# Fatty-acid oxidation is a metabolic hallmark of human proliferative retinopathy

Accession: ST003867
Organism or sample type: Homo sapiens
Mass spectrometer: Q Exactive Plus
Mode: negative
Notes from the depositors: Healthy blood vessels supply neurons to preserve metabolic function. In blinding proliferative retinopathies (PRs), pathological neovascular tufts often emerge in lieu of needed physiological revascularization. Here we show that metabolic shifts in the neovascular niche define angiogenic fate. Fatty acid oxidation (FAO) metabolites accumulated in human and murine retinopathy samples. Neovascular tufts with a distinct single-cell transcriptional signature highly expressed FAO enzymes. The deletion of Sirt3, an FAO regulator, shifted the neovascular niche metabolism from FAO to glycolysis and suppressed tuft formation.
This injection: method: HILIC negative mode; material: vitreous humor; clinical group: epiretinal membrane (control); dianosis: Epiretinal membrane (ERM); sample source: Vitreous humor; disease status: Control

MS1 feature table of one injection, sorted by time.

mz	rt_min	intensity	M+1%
168.078	3.90	2.0e5	-
275.013	3.90	7.8e5	-
581.044	3.90	4.9e5	-
212.086	3.90	3.8e5	-
158.912	3.90	2.4e5	-
210.089	3.90	2.0e5	-
242.065	3.90	1.6e5	-
417.037	3.91	1.9e6	12
499.040	3.91	1.0e6	-
217.003	3.91	8.9e5	-
293.023	3.91	2.5e5	-
162.920	3.91	2.2e5	-
486.297	3.91	1.8e5	-
113.022	3.91	1.7e6	-
148.980	3.91	1.3e6	-
357.016	3.91	6.5e5	-
193.010	3.91	5.7e5	-
100.934	3.91	4.0e5	-
321.018	3.91	3.1e5	-
403.022	3.91	2.8e5	-
446.982	3.91	2.1e5	-
663.048	3.91	1.7e5	-
365.045	3.92	5.3e5	-
211.020	3.92	4.3e5	-
299.006	3.92	2.7e5	-
239.015	3.92	2.1e5	-
160.911	3.92	2.1e5	-
108.991	3.92	2.0e5	-
249.977	3.92	1.9e5	-
444.985	3.92	6.3e5	-
192.931	3.92	4.9e5	-
402.975	3.92	2.1e5	-
100.497	3.92	1.7e5	-
500.043	3.92	1.5e5	-
503.279	3.93	3.6e5	23
447.048	3.93	2.9e5	-
474.996	3.93	2.7e5	-
517.295	3.93	2.5e5	-
394.990	3.93	1.6e5	-
190.933	3.93	5.2e5	-
256.532	3.93	3.7e5	-
475.284	3.93	1.9e5	-
111.006	3.93	1.7e5	-
280.979	3.93	1.5e6	-
283.041	3.93	7.3e5	-
129.017	3.93	6.5e5	-
392.993	3.93	5.3e5	-
169.989	3.93	4.1e5	-
526.988	3.93	3.3e5	-
320.972	3.93	2.9e5	-
501.299	3.93	2.6e5	-
332.971	3.93	2.0e5	-
565.340	3.93	1.7e5	-
309.218	3.93	1.7e5	-
172.599	3.93	1.7e5	-
519.292	3.93	1.5e5	-
515.323	3.94	1.9e6	24
555.356	3.94	1.7e6	26
143.033	3.94	1.4e6	-
529.339	3.94	1.1e6	22
310.989	3.94	5.4e5	-
282.976	3.94	4.8e5	-
364.979	3.94	4.2e5	-
571.351	3.94	4.0e5	-
228.986	3.94	3.9e5	-
584.382	3.94	3.9e5	-
538.328	3.94	3.3e5	-
512.312	3.94	3.1e5	-
472.281	3.94	3.1e5	-
522.297	3.94	2.8e5	-
395.055	3.94	2.5e5	-
598.398	3.94	2.5e5	-
608.991	3.94	1.8e5	-
362.982	3.94	1.4e6	-
313.052	3.94	1.2e6	-
524.312	3.94	1.0e6	30
498.297	3.94	7.8e5	30
567.356	3.94	7.5e5	44
174.002	3.94	6.6e5	-
557.335	3.94	4.8e5	19
102.957	3.94	4.1e5	-
581.371	3.94	3.8e5	-
258.931	3.94	3.2e5	-
117.976	3.94	3.1e5	-
473.266	3.94	3.0e5	-
604.896	3.94	2.6e5	-
569.335	3.94	2.6e5	-
583.351	3.94	2.5e5	-
160.999	3.94	2.2e5	-
117.372	3.94	2.2e5	-
553.338	3.94	2.2e5	-
689.417	3.94	2.1e5	-
250.968	3.94	1.9e5	-
550.329	3.94	1.9e5	-
241.031	3.94	1.8e5	-
528.307	3.94	1.8e5	-
539.324	3.94	1.8e5	-
238.968	3.94	1.8e5	-
341.000	3.94	1.7e5	-
277.005	3.95	5.1e5	-
269.088	3.95	3.7e5	-
393.089	3.95	3.5e5	-
316.890	3.95	2.5e5	-
540.306	3.95	2.3e5	-
131.072	3.95	1.9e5	-
450.951	3.95	1.8e5	-
256.934	3.95	5.3e5	-
165.042	3.95	3.2e5	-
174.931	3.95	3.0e5	-
283.086	3.95	2.6e5	-
198.976	3.96	1.2e6	-
338.938	3.96	5.3e5	-
420.941	3.96	2.9e5	-
154.947	3.96	2.6e5	-
176.928	3.96	2.2e5	-
119.035	3.96	1.8e6	-
128.035	3.96	9.7e5	-
133.051	3.96	3.3e5	-
340.935	3.96	3.2e5	-
258.997	3.96	3.0e5	-
312.987	3.96	2.8e5	-
292.846	3.96	2.8e5	-
314.893	3.96	2.8e5	-
368.948	3.96	2.7e5	-
344.904	3.96	2.2e5	-
422.938	3.96	2.0e5	-
294.843	3.96	1.6e5	-
232.890	3.97	2.6e5	-
144.067	3.97	2.4e5	-
288.942	3.97	2.2e5	-
242.176	3.97	1.6e5	-
145.014	3.97	8.3e5	-
255.822	3.97	5.5e5	-
210.089	3.97	5.0e5	-
286.945	3.97	3.5e5	-
88.040	3.97	3.4e5	-
322.856	3.97	3.0e5	-
240.063	3.97	2.4e5	-
169.834	3.97	2.0e5	-
288.986	3.97	1.9e5	-
316.956	3.97	1.9e5	-
141.001	3.97	1.8e5	-
170.833	3.97	1.8e5	-
151.007	3.97	1.7e6	-
197.808	3.97	1.5e6	-
195.811	3.97	1.3e6	-
468.327	3.97	1.2e6	21
186.114	3.97	1.1e6	-
205.017	3.97	9.5e5	-
136.892	3.97	8.9e5	-
163.025	3.97	7.0e5	-
199.805	3.97	6.5e5	-
135.030	3.97	4.1e5	-
262.900	3.97	3.4e5	-
202.072	3.97	3.4e5	-
135.895	3.97	3.2e5	-
264.897	3.97	3.0e5	-
163.061	3.97	2.9e5	-
292.989	3.97	2.7e5	-
320.859	3.97	2.5e5	-
290.991	3.97	2.3e5	-
324.853	3.97	2.3e5	-
132.996	3.97	2.2e5	-
74.025	3.97	2.2e5	-
234.887	3.97	2.2e5	-
380.815	3.97	2.0e5	-
224.989	3.97	1.6e5	-
254.080	3.98	1.4e6	15
206.939	3.98	3.4e5	-
274.052	3.98	3.0e5	-
562.590	3.98	2.1e5	-
91.029	3.98	1.8e6	-
178.051	3.98	1.2e6	7
204.942	3.98	5.1e5	-
500.636	3.98	3.3e5	-
136.878	3.98	2.2e5	-
214.082	3.98	2.0e5	-
190.072	3.98	1.8e5	-
173.057	3.98	1.7e5	-
326.760	3.99	9.4e5	-
328.757	3.99	8.1e5	-
442.677	3.99	4.3e5	-
444.674	3.99	4.2e5	-
116.035	3.99	4.2e5	-
502.633	3.99	4.1e5	-
386.716	3.99	4.0e5	-
446.671	3.99	2.8e5	-
504.630	3.99	2.7e5	-
382.722	3.99	2.4e5	-
132.868	3.99	2.4e5	-
445.226	3.99	2.1e5	-
174.041	3.99	1.8e5	-
448.668	3.99	1.6e5	-
186.046	3.99	1.7e6	-
154.881	3.99	1.2e6	-
324.763	3.99	6.0e5	-
71.014	3.99	5.5e5	-
87.045	3.99	1.7e5	-
87.009	4.00	1.3e6	-
224.947	4.00	3.0e5	-
